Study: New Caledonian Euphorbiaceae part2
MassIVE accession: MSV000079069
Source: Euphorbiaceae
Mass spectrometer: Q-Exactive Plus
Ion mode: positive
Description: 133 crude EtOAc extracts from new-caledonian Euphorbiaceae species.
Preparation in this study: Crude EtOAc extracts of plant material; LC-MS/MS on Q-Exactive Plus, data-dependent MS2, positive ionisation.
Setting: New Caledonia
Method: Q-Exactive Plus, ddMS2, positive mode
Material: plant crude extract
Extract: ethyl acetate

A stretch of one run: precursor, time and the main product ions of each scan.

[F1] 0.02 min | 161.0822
[54.0344, 10%]; [68.0501, 34%]; [69.0453, 7%]; [79.0296, 10%]; [93.0452, 60%];
[95.0608, 26%]; [96.0448, 22%]; [108.0562, 7%]; [111.0556, 9%]; [119.0605, 23%];
[120.0558, 76%]; [121.0633, 28%]; [134.0709, 24%]; [161.0823, 100%]

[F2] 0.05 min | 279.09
[63.9524, 67%]; [149.0233, 100%]; [279.0927, 26%]

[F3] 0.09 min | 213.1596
[65.9015, 16%]; [88.0761, 100%]; [99.9360, 5%]; [213.1608, 11%]

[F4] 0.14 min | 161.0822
[54.0345, 18%]; [67.0299, 5%]; [68.0500, 41%]; [79.0296, 8%]; [92.0499, 5%];
[93.0452, 73%]; [95.0606, 22%]; [96.0448, 28%]; [98.8598, 4%]; [105.0702, 8%];
[107.0612, 5%]; [108.0558, 5%]; [111.0553, 7%]; [119.0606, 32%]; [119.0860, 6%];
[120.0558, 87%]; [121.0638, 36%]; [134.0710, 25%]; [137.0593, 4%]; [161.0826, 100%]

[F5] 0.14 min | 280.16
[63.9787, 7%]; [65.9001, 10%]; [65.9030, 8%]; [149.0233, 100%]; [150.0267, 9%];
[214.9224, 6%]

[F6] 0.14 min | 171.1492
[72.0450, 69%]; [83.0862, 9%]; [89.0713, 100%]; [109.1324, 6%]; [171.1492, 77%]

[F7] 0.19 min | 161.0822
[54.0346, 8%]; [66.0347, 8%]; [68.0501, 35%]; [79.0297, 8%]; [92.0499, 8%];
[93.0451, 64%]; [95.0609, 23%]; [96.0449, 26%]; [105.0697, 5%]; [111.0555, 6%];
[119.0605, 32%]; [119.0856, 11%]; [120.0558, 100%]; [121.0638, 23%]; [133.0644, 6%];
[133.1018, 6%]; [134.0715, 28%]; [136.0502, 6%]; [161.0825, 94%]

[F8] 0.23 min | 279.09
[57.0705, 6%]; [63.9441, 26%]; [63.9478, 41%]; [149.0232, 100%]; [219.0567, 7%];
[279.0934, 23%]

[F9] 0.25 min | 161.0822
[67.0297, 6%]; [68.0501, 36%]; [79.0295, 18%]; [88.0504, 5%]; [92.0500, 9%];
[93.0452, 61%]; [94.0404, 5%]; [95.0606, 11%]; [96.0448, 27%]; [108.0560, 6%];
[111.0555, 5%]; [119.0603, 25%]; [120.0558, 87%]; [121.0635, 32%]; [121.8507, 4%];
[126.0661, 5%]; [134.0710, 11%]; [161.0823, 100%]

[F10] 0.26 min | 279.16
[71.0860, 6%]; [149.0233, 100%]

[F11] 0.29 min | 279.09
[149.0232, 100%]; [279.0931, 31%]

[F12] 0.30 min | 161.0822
[54.0346, 11%]; [60.0739, 4%]; [67.0298, 4%]; [68.0502, 43%]; [70.0856, 4%];
[79.0297, 18%]; [92.0499, 8%]; [93.0451, 75%]; [95.0609, 30%]; [96.0451, 24%];
[111.0553, 5%]; [119.0608, 10%]; [120.0559, 91%]; [121.0636, 33%]; [133.0646, 6%];
[134.0714, 20%]; [161.0824, 100%]

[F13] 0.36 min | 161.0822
[54.0344, 20%]; [67.0296, 4%]; [68.0502, 34%]; [69.0452, 4%]; [78.0346, 4%];
[79.0295, 9%]; [92.0500, 6%]; [93.0451, 74%]; [93.9278, 4%]; [95.0606, 24%];
[96.0447, 18%]; [107.8508, 4%]; [108.0559, 5%]; [111.0552, 8%]; [119.0606, 18%];
[120.0559, 83%]; [121.0642, 32%]; [132.9215, 4%]; [134.0710, 18%]; [136.0508, 4%];
[161.0823, 100%]

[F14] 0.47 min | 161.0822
[54.0345, 7%]; [67.0295, 6%]; [68.0501, 31%]; [79.0296, 15%]; [80.0499, 3%];
[92.0498, 4%]; [93.0452, 67%]; [95.0608, 9%]; [96.0449, 30%]; [105.0701, 5%];
[111.0559, 4%]; [119.0608, 20%]; [119.0856, 5%]; [120.0559, 83%]; [121.0640, 32%];
[133.0642, 5%]; [134.0713, 16%]; [161.0825, 100%]

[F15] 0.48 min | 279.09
[63.9490, 56%]; [149.0235, 100%]; [150.0264, 4%]; [279.0918, 22%]

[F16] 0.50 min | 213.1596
[64.1651, 5%]; [64.1995, 24%]; [64.2032, 65%]; [88.0761, 100%]; [94.4536, 6%];
[175.0973, 6%]; [213.1596, 10%]

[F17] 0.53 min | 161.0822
[54.0346, 8%]; [58.0739, 4%]; [60.0741, 4%]; [67.0297, 4%]; [68.0501, 43%];
[92.0497, 15%]; [93.0452, 78%]; [94.0405, 6%]; [95.0608, 25%]; [96.0450, 28%];
[107.0612, 5%]; [108.0559, 5%]; [111.0559, 6%]; [119.0608, 17%]; [119.0856, 5%];
[120.0558, 64%]; [121.0635, 22%]; [133.1014, 6%]; [134.0715, 17%]; [144.0564, 4%];
[152.0996, 4%]; [161.0824, 100%]

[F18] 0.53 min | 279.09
[149.0234, 100%]; [150.0261, 5%]; [267.8957, 4%]; [279.0926, 27%]

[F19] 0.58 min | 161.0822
[54.0345, 14%]; [65.8951, 4%]; [65.8982, 4%]; [66.0344, 5%]; [67.0295, 4%];
[68.0501, 42%]; [69.0452, 6%]; [79.0295, 12%]; [80.0501, 4%]; [92.0497, 11%];
[93.0451, 75%]; [95.0607, 22%]; [96.0448, 28%]; [107.0605, 3%]; [111.0553, 5%];
[119.0607, 17%]; [119.0856, 6%]; [120.0558, 76%]; [121.0637, 29%]; [134.0711, 23%];
[161.0822, 100%]

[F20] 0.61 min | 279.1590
[71.0862, 5%]; [149.0234, 100%]

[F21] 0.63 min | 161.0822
[54.0346, 13%]; [65.8961, 5%]; [67.0297, 8%]; [68.0501, 39%]; [69.0453, 6%];
[79.0297, 13%]; [80.0498, 4%]; [92.0499, 10%]; [93.0451, 66%]; [95.0608, 23%];
[96.0449, 23%]; [105.0449, 6%]; [107.0606, 6%]; [108.0559, 6%]; [111.0555, 9%];
[119.0606, 17%]; [120.0558, 77%]; [121.0638, 25%]; [134.0714, 23%]; [136.0508, 4%];
[161.0822, 100%]

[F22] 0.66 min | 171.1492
[72.0449, 66%]; [83.0860, 19%]; [89.0714, 100%]; [171.1490, 74%]

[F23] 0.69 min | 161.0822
[54.0345, 14%]; [65.0095, 11%]; [68.0501, 37%]; [69.0454, 10%]; [79.0296, 14%];
[92.0500, 9%]; [93.0452, 72%]; [95.0608, 24%]; [96.0448, 29%]; [107.0606, 5%];
[108.0561, 11%]; [111.0556, 6%]; [119.0603, 21%]; [120.0559, 95%]; [121.0641, 33%];
[134.0717, 21%]; [161.0822, 100%]

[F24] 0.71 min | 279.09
[63.9458, 34%]; [63.9496, 30%]; [149.0233, 100%]

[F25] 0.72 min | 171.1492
[68.9844, 4%]; [72.0450, 78%]; [83.0862, 11%]; [89.0714, 100%]; [171.1493, 81%]

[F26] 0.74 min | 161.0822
[54.0345, 15%]; [65.8953, 5%]; [67.0297, 8%]; [68.0502, 36%]; [69.0452, 9%];
[79.0296, 15%]; [92.0499, 12%]; [93.0452, 66%]; [94.0533, 5%]; [95.0610, 24%];
[96.0447, 22%]; [107.0607, 7%]; [108.0559, 7%]; [111.0554, 9%]; [119.0608, 20%];
[120.0559, 94%]; [121.0638, 31%]; [134.0712, 19%]; [161.0822, 100%]

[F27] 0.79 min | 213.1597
[62.7167, 5%]; [64.2943, 29%]; [64.2981, 47%]; [73.6613, 6%]; [88.0762, 100%];
[106.2763, 5%]; [114.0558, 5%]; [213.1599, 6%]

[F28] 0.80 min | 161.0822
[54.0344, 13%]; [67.0295, 6%]; [68.0501, 32%]; [69.0452, 5%]; [79.0295, 14%];
[92.0498, 6%]; [93.0452, 71%]; [95.0606, 22%]; [96.0446, 24%]; [105.0704, 5%];
[107.0604, 4%]; [108.0558, 4%]; [111.0555, 5%]; [119.0605, 16%]; [119.0858, 4%];
[120.0558, 76%]; [121.0638, 24%]; [134.0711, 21%]; [144.0561, 4%]; [161.0821, 100%]

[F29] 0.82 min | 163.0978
[54.0345, 100%]; [81.0452, 81%]; [82.0530, 5%]; [95.0607, 8%]; [113.9638, 5%];
[121.0634, 9%]; [121.0760, 5%]; [122.0714, 73%]; [123.0802, 6%]; [136.0868, 23%];
[140.0817, 7%]; [163.0976, 73%]

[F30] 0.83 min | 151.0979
[67.0297, 12%]; [68.0330, 8%]; [68.0500, 12%]; [69.0453, 17%]; [81.0451, 3%];
[82.0656, 5%]; [83.0608, 10%]; [84.0561, 8%]; [93.0452, 3%]; [95.0606, 4%];
[97.0764, 4%]; [109.0765, 16%]; [110.0715, 51%]; [111.0793, 83%]; [123.0918, 4%];
[124.0869, 16%]; [134.0711, 13%]; [135.0917, 5%]; [151.0975, 100%]

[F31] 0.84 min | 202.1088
[55.9350, 10%]; [61.0113, 100%]; [62.0191, 25%]; [72.9376, 10%]; [90.9480, 5%];
[102.0916, 8%]; [102.9480, 4%]; [111.9685, 28%]; [113.9641, 5%]; [114.9565, 15%];
[128.9507, 4%]; [129.9787, 9%]; [131.9741, 9%]; [145.1015, 4%]; [150.9507, 19%];
[155.9743, 5%]; [178.9588, 11%]; [179.9541, 81%]

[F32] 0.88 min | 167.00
[61.0114, 32%]; [62.0191, 9%]; [71.9300, 9%]; [72.9377, 10%]; [78.0140, 17%];
[79.0218, 52%]; [88.9531, 8%]; [89.9403, 8%]; [90.9482, 13%]; [114.9863, 11%];
[115.9644, 13%]; [115.9841, 9%]; [116.9094, 17%]; [117.9600, 8%]; [134.9198, 97%];
[139.0003, 22%]; [141.0161, 16%]; [142.9669, 57%]; [143.9669, 17%]; [150.9509, 12%];
[152.9303, 24%]; [157.0110, 100%]

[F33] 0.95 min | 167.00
[61.0113, 29%]; [62.9907, 6%]; [71.9299, 8%]; [72.9376, 7%]; [78.0140, 11%];
[79.0218, 37%]; [88.9531, 6%]; [89.9405, 6%]; [90.9482, 11%]; [102.9480, 5%];
[116.9094, 16%]; [120.0810, 7%]; [123.0055, 5%]; [134.9199, 82%]; [139.0003, 18%];
[141.0160, 16%]; [142.9670, 46%]; [143.9671, 14%]; [149.0232, 7%]; [150.9511, 6%];
[152.9303, 19%]; [157.0110, 100%]

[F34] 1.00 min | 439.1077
[85.9802, 38%]; [148.9705, 5%]; [231.0483, 100%]; [232.0506, 6%]

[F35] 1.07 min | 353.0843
[64.0096, 5%]; [79.0215, 8%]; [185.0416, 48%]; [190.0235, 37%]; [191.0314, 45%];
[275.3083, 4%]; [299.9108, 4%]; [353.0838, 100%]

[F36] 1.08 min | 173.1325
[81.0703, 4%]; [90.9479, 5%]; [105.0701, 5%]; [117.0699, 4%]; [119.0858, 5%];
[128.9509, 4%]; [131.0855, 77%]; [132.0888, 3%]; [145.1011, 23%]; [158.1089, 19%];
[173.1324, 100%]

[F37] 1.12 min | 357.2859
[96.0812, 13%]; [113.1072, 6%]; [114.0915, 85%]; [131.1179, 30%]; [209.1649, 20%];
[226.1913, 9%]; [227.1752, 100%]; [228.1788, 7%]; [244.2018, 52%]; [322.2479, 11%];
[339.2753, 12%]; [340.2589, 35%]; [341.2623, 5%]; [357.2858, 41%]

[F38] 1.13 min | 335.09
[65.8910, 4%]; [123.0443, 12%]; [145.0260, 100%]; [146.0290, 12%]; [185.0414, 32%];
[186.0452, 5%]; [335.0939, 5%]

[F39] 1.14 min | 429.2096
[62.8879, 7%]; [64.9201, 28%]; [64.9238, 9%]; [144.8985, 5%]; [149.0532, 5%];
[185.1321, 6%]; [203.0529, 10%]; [429.2100, 100%]

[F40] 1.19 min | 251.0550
[119.0493, 4%]; [147.0437, 12%]; [175.0392, 19%]; [177.0545, 36%]; [191.0338, 23%];
[205.0496, 100%]; [206.0534, 11%]; [219.0287, 34%]; [233.0441, 61%]; [234.0476, 4%]

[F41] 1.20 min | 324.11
[61.0111, 2%]; [65.8879, 1%]; [65.8912, 3%]; [65.8942, 2%]; [79.0217, 1%];
[123.0145, 2%]; [133.0381, 1%]; [150.9511, 2%]; [162.0528, 6%]; [185.8490, 1%];
[197.9099, 2%]; [212.8948, 1%]; [214.0995, 1%]; [222.0952, 1%]; [228.9287, 11%];
[245.9313, 7%]; [246.9387, 8%]; [249.1017, 1%]; [263.9411, 10%]; [324.1051, 100%]

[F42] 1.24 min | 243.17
[84.9602, 5%]; [85.0652, 40%]; [113.0599, 28%]; [114.0915, 100%]; [115.0949, 5%];
[131.1178, 14%]

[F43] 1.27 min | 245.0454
[61.0113, 15%]; [65.8894, 7%]; [79.0218, 7%]; [88.9531, 6%]; [109.0265, 12%];
[134.9198, 25%]; [137.9432, 6%]; [149.9431, 12%]; [150.9508, 11%]; [152.9302, 5%];
[157.0113, 11%]; [159.0085, 65%]; [166.9216, 5%]; [166.9953, 49%]; [167.9537, 75%];
[184.9318, 14%]; [184.9697, 15%]; [185.0055, 32%]; [185.9643, 100%]; [197.9096, 6%];
[212.8974, 16%]; [230.9076, 15%]

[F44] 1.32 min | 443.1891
[385.1466, 100%]; [386.1519, 11%]; [425.1773, 19%]; [443.1881, 54%]

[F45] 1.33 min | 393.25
[57.0706, 1%]; [70.9324, 1%]; [71.0861, 2%]; [72.9356, 1%]; [96.1079, 1%];
[113.9682, 1%]; [149.0233, 11%]; [150.0269, 7%]; [169.1636, 1%]; [271.8223, 1%];
[271.9012, 1%]; [274.9071, 1%]; [393.2471, 100%]

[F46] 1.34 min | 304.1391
[57.0341, 6%]; [60.0450, 10%]; [69.0340, 10%]; [69.0704, 21%]; [71.0860, 15%];
[81.0340, 7%]; [85.0289, 79%]; [86.0240, 5%]; [97.0287, 52%]; [97.0654, 5%];
[103.0393, 6%]; [109.0286, 12%]; [114.0916, 20%]; [127.0389, 13%]; [137.0599, 4%];
[138.0915, 6%]; [142.0862, 98%]; [156.1022, 6%]; [184.0968, 100%]; [185.1004, 6%];
[208.0968, 17%]; [250.1071, 12%]

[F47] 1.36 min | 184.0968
[60.0451, 19%]; [69.0705, 100%]; [86.0241, 18%]; [97.0652, 8%]; [138.0913, 8%];
[156.1022, 5%]; [184.0967, 24%]

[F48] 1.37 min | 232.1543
[55.0550, 7%]; [69.0707, 5%]; [96.0812, 4%]; [114.0916, 100%]; [115.0759, 4%];
[115.0951, 4%]; [132.1020, 18%]; [214.1438, 29%]

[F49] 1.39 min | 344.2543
[89.0601, 10%]; [96.0811, 5%]; [114.0915, 100%]; [131.1178, 20%]; [227.1752, 31%];
[228.1588, 11%]; [244.2019, 11%]; [326.2430, 16%]; [327.2252, 10%]

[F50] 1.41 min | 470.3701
[66.0317, 7%]; [96.0811, 21%]; [113.1076, 10%]; [114.0915, 100%]; [131.1177, 21%];
[209.1647, 46%]; [226.1913, 17%]; [227.1751, 85%]; [228.1590, 13%]; [228.1789, 6%];
[244.2020, 47%]; [322.2483, 32%]; [339.2739, 11%]; [340.2591, 44%]; [357.2855, 47%];
[358.2894, 7%]; [452.3603, 19%]; [453.3440, 22%]; [470.3699, 37%]

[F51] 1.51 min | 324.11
[61.0110, 17%]; [79.0217, 18%]; [91.0547, 33%]; [143.1099, 17%]; [144.9589, 22%];
[208.9572, 16%]; [227.2540, 15%]; [228.9287, 100%]; [234.9894, 18%]; [245.9309, 68%];
[246.9373, 58%]; [263.9408, 72%]; [314.2530, 19%]

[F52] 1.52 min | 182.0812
[79.0547, 10%]; [81.0703, 25%]; [84.9601, 11%]; [95.0496, 7%]; [97.0652, 7%];
[102.9484, 8%]; [108.0810, 42%]; [109.0651, 8%]; [113.9640, 16%]; [114.9481, 6%];
[125.0598, 34%]; [126.0550, 31%]; [126.0914, 21%]; [132.9586, 7%]; [136.0756, 89%];
[154.0861, 28%]; [155.9746, 19%]; [159.0063, 10%]; [164.0704, 100%]; [165.0738, 7%];
[177.9562, 10%]; [182.0811, 90%]

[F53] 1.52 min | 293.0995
[54.9823, 4%]; [61.0113, 7%]; [79.0215, 5%]; [91.0547, 9%]; [134.9563, 10%];
[144.9580, 5%]; [150.9515, 34%]; [154.9416, 7%]; [161.9616, 8%]; [167.9543, 8%];
[168.9610, 5%]; [172.9524, 10%]; [178.9461, 6%]; [185.9634, 8%]; [191.9539, 84%];
[204.9619, 11%]; [205.9690, 5%]; [209.9639, 10%]; [232.9554, 8%]; [293.0990, 100%]

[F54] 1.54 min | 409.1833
[91.0547, 2%]; [124.8369, 1%]; [177.0549, 1%]; [203.0524, 1%]; [409.1831, 100%]

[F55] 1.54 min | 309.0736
[84.9602, 5%]; [91.0544, 10%]; [98.9758, 19%]; [136.9744, 8%]; [147.0442, 100%];
[148.0472, 5%]; [174.9006, 7%]; [192.9110, 9%]; [206.0482, 5%]; [207.0323, 8%];
[219.0172, 11%]

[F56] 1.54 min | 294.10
[61.0112, 7%]; [65.8903, 6%]; [89.9402, 5%]; [90.9483, 5%]; [91.0546, 19%];
[134.9200, 5%]; [150.9512, 32%]; [151.9593, 4%]; [161.9610, 14%]; [167.9539, 13%];
[178.9467, 6%]; [180.9618, 5%]; [185.9644, 14%]; [191.9537, 100%]; [192.9587, 5%];
[204.9617, 30%]; [209.9646, 12%]; [216.9776, 12%]; [217.9701, 5%]; [219.9486, 5%];
[234.9883, 62%]; [294.1024, 15%]

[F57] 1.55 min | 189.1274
[69.0341, 5%]; [79.0218, 3%]; [105.0703, 6%]; [119.0857, 15%]; [133.1014, 7%];
[143.0856, 6%]; [144.9471, 5%]; [145.1012, 20%]; [147.0805, 8%]; [147.1168, 25%];
[156.0934, 34%]; [157.0968, 3%]; [159.1168, 16%]; [161.1327, 5%]; [171.1168, 81%];
[172.1203, 7%]; [174.1039, 8%]; [189.1274, 100%]

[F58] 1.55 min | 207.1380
[81.0704, 9%]; [85.0289, 100%]; [95.0860, 5%]; [105.0701, 8%]; [107.0859, 7%];
[109.1014, 20%]; [119.0856, 9%]; [121.1013, 11%]; [123.1170, 84%]; [124.1201, 5%];
[125.0598, 11%]; [145.1012, 6%]; [147.0806, 5%]; [147.1168, 15%]; [149.0961, 21%];
[151.0752, 6%]; [184.9693, 9%]; [189.1273, 14%]; [207.1378, 32%]

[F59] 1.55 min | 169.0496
[61.0113, 5%]; [81.0340, 7%]; [109.0287, 32%]; [126.0312, 18%]; [134.9198, 11%];
[137.0233, 18%]; [141.0546, 100%]; [169.0494, 40%]

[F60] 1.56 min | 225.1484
[64.0934, 7%]; [81.0704, 9%]; [85.0289, 100%]; [107.0858, 5%]; [109.1014, 12%];
[121.1014, 9%]; [123.1170, 74%]; [124.1201, 5%]; [125.0598, 7%]; [137.0116, 4%];
[147.1164, 4%]; [149.0963, 8%]; [161.1320, 4%]; [165.0066, 12%]; [189.1271, 6%];
[207.1376, 8%]
